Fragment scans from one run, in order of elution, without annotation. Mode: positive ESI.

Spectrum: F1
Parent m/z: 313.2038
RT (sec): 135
M/Z       intensity
-------------------
91.0553   236
121.0276  18
149.0224  237
205.0861  98
239.0705  30
263.2329  16
277.2181  15
294.2632  14
295.1956  999
295.2573  42
313.2041  62

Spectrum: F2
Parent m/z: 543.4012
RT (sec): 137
M/Z       intensity
-------------------
59.0615   12
86.0988   9
104.1065  91
134.0885  11
162.9463  20
184.0754  9
192.9559  11
236.9848  18
240.1021  26
321.2452  19
329.2102  13
341.3041  42
373.1966  10
403.1841  22
447.2246  25
459.2056  31
459.2305  18
472.4320  20
484.2557  26
490.4249  34
490.4450  11
503.2476  23
504.8145  26
506.2906  30
506.3639  136
508.4393  24
513.8048  86
525.3739  19
525.4531  9
526.4730  11
541.6190  49
543.4011  999

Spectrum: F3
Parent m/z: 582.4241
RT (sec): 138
M/Z       intensity
-------------------
104.1075  19
184.0730  109
506.3606  75
524.3730  999
582.4275  159

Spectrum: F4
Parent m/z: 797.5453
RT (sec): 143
M/Z       intensity
-------------------
104.1081  53
184.0726  50
341.3067  21
487.2775  125
487.2993  21
488.2827  71
490.3132  11
506.3620  46
506.3983  15
507.3802  15
524.3717  680
525.3757  264
546.3518  999
547.3588  413
730.4365  12
795.0089  19
797.5468  879

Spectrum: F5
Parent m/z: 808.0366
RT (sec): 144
M/Z       intensity
-------------------
104.1062  17
487.2807  193
546.3552  999
547.3558  12
808.0359  346

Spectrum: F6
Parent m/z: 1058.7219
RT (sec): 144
M/Z       intensity
-------------------
506.3770  7
524.3723  74
525.3682  6
538.3896  6
546.3579  48
562.3325  9
627.4729  8
797.0305  8
966.6391  6
1047.7413 290
1048.7096 6
1048.7499 18
1055.3232 6
1058.7256 999

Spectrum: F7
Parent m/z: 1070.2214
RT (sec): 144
M/Z       intensity
-------------------
104.1079  18
487.2821  179
488.2855  48
524.3581  11
538.3835  10
538.4070  13
546.3544  832
547.3571  394
548.3680  9
628.4818  11
1066.3018 10
1067.2480 9
1070.2184 999

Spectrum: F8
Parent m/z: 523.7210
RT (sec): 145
M/Z       intensity
-------------------
86.0971   29
104.1073  200
124.9996  43
166.0624  17
184.0733  999
258.1099  30
341.3064  71
447.2877  32
505.4272  33
506.3616  621

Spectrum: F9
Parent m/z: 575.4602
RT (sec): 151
M/Z       intensity
-------------------
149.0229  173
150.0276  40
205.0868  100
206.0898  59
265.2161  30
277.2129  34
279.1589  272
279.2295  57
280.1613  259
295.2419  21
296.1802  21
297.2411  22
307.2523  22
319.2596  27
323.2772  35
389.3470  79
403.3633  118
409.3166  20
417.3727  89
425.3370  73
427.3138  20
431.3642  43
441.3778  24
443.3492  73
457.3518  28
461.3681  193
475.3795  47
515.3429  39
516.3179  64
521.4340  69
531.2965  29
539.4420  100
539.4589  68
543.3853  20
546.3698  25
557.4586  999

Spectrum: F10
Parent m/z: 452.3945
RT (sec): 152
M/Z       intensity
-------------------
89.0601   136
133.0856  238
151.0957  27
177.1124  62
195.1218  30
239.1494  999
435.3698  516
452.3976  958

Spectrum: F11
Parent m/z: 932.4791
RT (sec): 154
M/Z       intensity
-------------------
279.1581  21
525.1897  13
581.2455  102
637.3074  999
654.3337  602
932.4915  154

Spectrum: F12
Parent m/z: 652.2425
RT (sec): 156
M/Z       intensity
-------------------
59.0594   26
184.0754  176
185.0800  15
186.0856  58
337.1500  21
579.2117  68
579.2457  129
635.2940  999
635.3412  57
635.5276  29
637.3212  36
644.3221  50

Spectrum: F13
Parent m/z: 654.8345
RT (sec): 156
M/Z       intensity
-------------------
337.0244  43
393.0874  40
469.1189  28
525.1810  132
526.1824  19
581.2437  489
582.2480  140
637.3065  999
638.3109  395
654.8354  20

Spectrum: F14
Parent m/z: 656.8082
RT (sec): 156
M/Z       intensity
-------------------
337.0233  27
338.0312  18
339.0381  13
393.0861  32
394.1039  10
395.0992  19
469.1137  17
471.1239  12
525.1812  67
526.1837  41
527.1892  77
581.2420  336
582.2485  65
583.2465  374
584.2557  24
637.3047  975
638.3118  46
639.3154  999
640.2982  33
640.3213  65
648.2922  37
654.3352  156
656.8119  384

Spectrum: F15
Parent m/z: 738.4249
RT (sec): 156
M/Z       intensity
-------------------
101.0737  5
101.1065  6
102.0922  16
102.1280  172
525.1768  14
581.2468  74
637.3027  207
659.2864  9
738.4213  999

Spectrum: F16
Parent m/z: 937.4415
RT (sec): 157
M/Z       intensity
-------------------
301.1419  364
659.2905  912
937.4420  999

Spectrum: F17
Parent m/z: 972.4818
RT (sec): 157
M/Z       intensity
-------------------
525.1801  21
581.2432  135
637.3076  999
638.3130  65
654.3350  354
655.3427  16
972.4852  315

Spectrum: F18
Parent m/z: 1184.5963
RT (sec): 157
M/Z       intensity
-------------------
119.0851  23
263.1300  10
307.1195  20
397.2020  49
411.1830  30
531.2769  999
547.3587  11
548.3018  141
637.3074  58
654.3348  23
1184.6094 526

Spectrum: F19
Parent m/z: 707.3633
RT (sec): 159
M/Z       intensity
-------------------
71.0619   139
184.0693  8
587.2746  7
637.2995  32
637.3362  9
647.3019  18
647.3864  5
654.3359  20
656.7598  18
656.7928  29
663.4312  16
671.3891  5
707.3604  999

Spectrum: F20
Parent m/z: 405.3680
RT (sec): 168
M/Z       intensity
-------------------
59.0619   146
67.0574   25
81.0723   28
151.1464  13
266.0177  17
307.2577  72
405.3690  999

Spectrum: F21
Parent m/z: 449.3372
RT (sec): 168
M/Z       intensity
-------------------
59.0624   999
391.3267  74
413.3362  191
413.3503  77
414.3408  153
431.3567  443

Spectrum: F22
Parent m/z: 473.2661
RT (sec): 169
M/Z       intensity
-------------------
59.0627   159
88.1139   11
413.2772  12
473.2648  999

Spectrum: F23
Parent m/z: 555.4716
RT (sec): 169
M/Z       intensity
-------------------
59.0621   109
89.0570   8
208.0352  11
328.1992  13
356.0744  36
371.0960  10
372.1068  20
421.1750  11
421.1895  7
452.2702  30
495.2797  8
502.4072  8
537.4745  18
538.4440  14
555.4728  999

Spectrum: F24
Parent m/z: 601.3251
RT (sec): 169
M/Z       intensity
-------------------
71.0622   999
133.0838  497
199.0218  313
287.2589  175
321.2568  618
357.3503  196
425.3317  356
541.3499  705
541.3741  235
583.4598  250
583.4808  416
584.3965  500

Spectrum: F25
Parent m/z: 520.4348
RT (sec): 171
M/Z       intensity
-------------------
83.0833   16
95.0822   25
104.1074  35
105.0702  15
109.1077  15
137.1351  17
149.1281  18
153.0936  15
163.1426  19
167.1041  16
184.0748  66
187.1440  40
205.1597  33
223.1652  86
235.1693  15
239.1577  59
240.1626  97
251.2001  62
277.2157  18
279.2296  159
304.2360  43
305.2622  17
307.1813  32
355.2595  37
357.3286  19
387.3141  29
391.2910  61
401.3495  29
449.3697  16
449.3897  36
467.3836  126
467.3999  55
485.3959  178
503.2946  58
503.3217  46
503.4102  999

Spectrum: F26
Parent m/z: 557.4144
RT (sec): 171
M/Z       intensity
-------------------
89.0609   31
107.0476  18
131.0846  16
133.0857  24
159.0793  71
160.0859  71
167.0820  12
175.0141  21
176.0194  12
177.1105  30
219.1762  17
223.0571  14
225.0563  15
231.0734  16
231.0848  19
253.1196  13
279.1079  30
313.3225  16
355.2865  13
358.0677  75
371.0957  18
372.1076  48
373.1021  26
374.0931  77
374.1129  53
436.7777  19
484.1892  164
504.4549  15
521.4410  52
522.1198  47
522.4162  36
539.4354  61
540.1821  37
540.2580  999
548.8960  135
557.4131  425

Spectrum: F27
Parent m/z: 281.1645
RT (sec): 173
M/Z       intensity
-------------------
57.0717   12
67.0552   15
69.0675   15
81.0696   16
93.0337   18
94.0373   14
95.0853   13
97.1012   12
119.0869  13
121.0286  25
122.0298  51
123.0346  39
123.1145  17
133.1025  17
149.0224  562
150.0257  778
151.0280  999
155.1470  16
167.1434  38
205.0798  23
206.0914  107
207.0912  186
245.2293  34
263.2316  44
281.1668  257

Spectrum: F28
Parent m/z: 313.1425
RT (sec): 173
M/Z       intensity
-------------------
59.0613   31
91.0553   541
121.0280  64
123.0832  12
133.0969  12
141.1264  13
149.0220  999
205.0868  255
205.1088  15
239.0743  25
240.1322  33
245.2354  17
263.2318  44
271.9379  36
281.2526  14
295.1978  28
296.1945  23
296.2840  19
313.1458  400

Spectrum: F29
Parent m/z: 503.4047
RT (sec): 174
M/Z       intensity
-------------------
59.0653   40
88.1104   16
89.1123   12
133.1001  35
189.1586  18
223.1940  26
323.2285  24
327.2643  59
419.3106  18
443.3463  9
467.3818  28
485.4005  62
486.3757  87
503.4108  999

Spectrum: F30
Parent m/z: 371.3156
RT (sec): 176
M/Z       intensity
-------------------
57.0714   88
59.0626   999
73.0472   166
88.1132   420
111.0401  144
123.1136  43
185.1537  159
267.0031  923
268.9804  703
281.0551  327
318.2851  278
353.2843  659
354.3391  110
354.3603  293
355.0700  807
355.2103  147
371.3176  601

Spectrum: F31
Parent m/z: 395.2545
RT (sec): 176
M/Z       intensity
-------------------
58.0663   39
109.1075  35
117.1099  92
137.1309  40
151.0300  125
165.1308  22
261.0491  109
321.2210  45
335.2296  387
363.2865  64
377.1180  328
377.3462  131
378.3365  132
395.2547  999

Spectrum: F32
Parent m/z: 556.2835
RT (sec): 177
M/Z       intensity
-------------------
107.0488  15
159.0784  125
175.0164  30
207.0293  13
209.0247  16
223.0643  40
225.0612  29
231.0756  45
253.1199  16
266.9974  23
268.0003  22
268.9901  35
281.0500  14
283.0487  26
299.0767  18
355.0712  30
356.0665  29
357.0668  122
371.1008  54
371.2341  37
372.1027  34
373.0981  160
447.1141  14
483.1976  79
521.4244  13
539.1458  41
539.2542  999
539.4338  16
539.4498  10
556.2839  147

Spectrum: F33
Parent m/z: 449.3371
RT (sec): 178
M/Z       intensity
-------------------
59.0632   999
171.1416  22
403.3553  69
413.3411  139
414.3267  52
414.3451  52
431.3463  71
431.4189  107

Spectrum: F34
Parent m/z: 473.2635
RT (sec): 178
M/Z       intensity
-------------------
59.0626   139
88.1125   92
159.1188  8
330.8985  6
413.2706  84
420.3887  75
456.3497  21
473.2626  999

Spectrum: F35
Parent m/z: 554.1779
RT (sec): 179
M/Z       intensity
-------------------
73.0470   13
207.0323  66
223.0639  212
267.0005  136
281.0517  171
297.0840  64
341.0174  18
355.0704  622
371.1017  999
415.0281  11
419.1877  12
420.1862  37
429.0838  13
445.1212  34
503.0981  14
519.1407  49
537.1530  96
537.4403  89
554.1777  292

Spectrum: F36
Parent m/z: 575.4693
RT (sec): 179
M/Z       intensity
-------------------
149.0226  69
150.0272  27
205.0851  37
206.0891  25
271.2090  10
279.1631  81
279.2225  10
279.2363  11
280.1654  100
291.2356  12
305.2481  19
317.2467  12
319.2575  11
321.0288  17
335.1804  33
377.0869  11
377.0992  23
389.3440  13
403.3521  20
409.3269  9
415.3138  9
417.3635  12
423.3591  9
433.1566  208
433.3377  16
445.3312  13
459.3789  9
461.3573  18
461.3864  14
515.3348  21
521.4313  27
539.4225  11
539.4546  70
557.4587  317
558.4664  9
575.4675  999

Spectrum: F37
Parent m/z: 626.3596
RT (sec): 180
M/Z       intensity
-------------------
59.0622   17
88.1119   116
133.0862  9
141.0190  15
167.0673  83
191.1084  11
277.2186  31
279.2432  18
291.2111  9
293.2462  14
301.2717  23
341.2414  20
346.2592  15
371.1110  10
433.3698  687
555.4579  25
566.3809  25
567.2479  13
573.4903  90
591.4346  13
591.4685  22
591.5018  108
609.4038  415
609.4710  43
609.4904  152
609.5252  13
626.3654  999

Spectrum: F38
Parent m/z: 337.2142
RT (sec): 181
M/Z       intensity
-------------------
59.0624   999
214.9588  12
225.1460  60
279.0981  23
337.2114  607

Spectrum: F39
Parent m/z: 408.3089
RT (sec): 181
M/Z       intensity
-------------------
57.0710   36
71.0870   50
81.0214   94
83.0828   13
94.0296   21
108.0410  38
130.1229  25
136.0683  34
137.0836  26
149.0228  961
164.1087  28
167.0274  88
167.0413  47
178.1183  69
192.1300  31
195.1252  179
206.1496  32
220.1668  44
221.1727  396
249.1687  46
250.1776  538
261.1526  59
266.1682  216
279.1619  98
348.2918  41
362.2900  84
362.3145  105
390.2940  15
391.0025  15
391.1951  15
391.2119  15
391.2487  58
391.2789  980
391.3369  80
406.2946  102
408.3067  999

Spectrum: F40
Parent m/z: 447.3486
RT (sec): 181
M/Z       intensity
-------------------
59.0599   14
59.0667   23
88.1149   11
89.0572   49
124.0799  7
133.0892  39
149.0171  45
165.0879  31
167.0331  24
177.1160  79
184.0719  25
221.1315  100
309.2397  21
318.1967  65
415.2791  25
429.3328  38
429.3706  76
430.3233  63
430.3789  89
438.8363  402
447.3480  999

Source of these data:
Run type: pooled QC
Method: reversed-phase LC-MS positive mode QTOF
Data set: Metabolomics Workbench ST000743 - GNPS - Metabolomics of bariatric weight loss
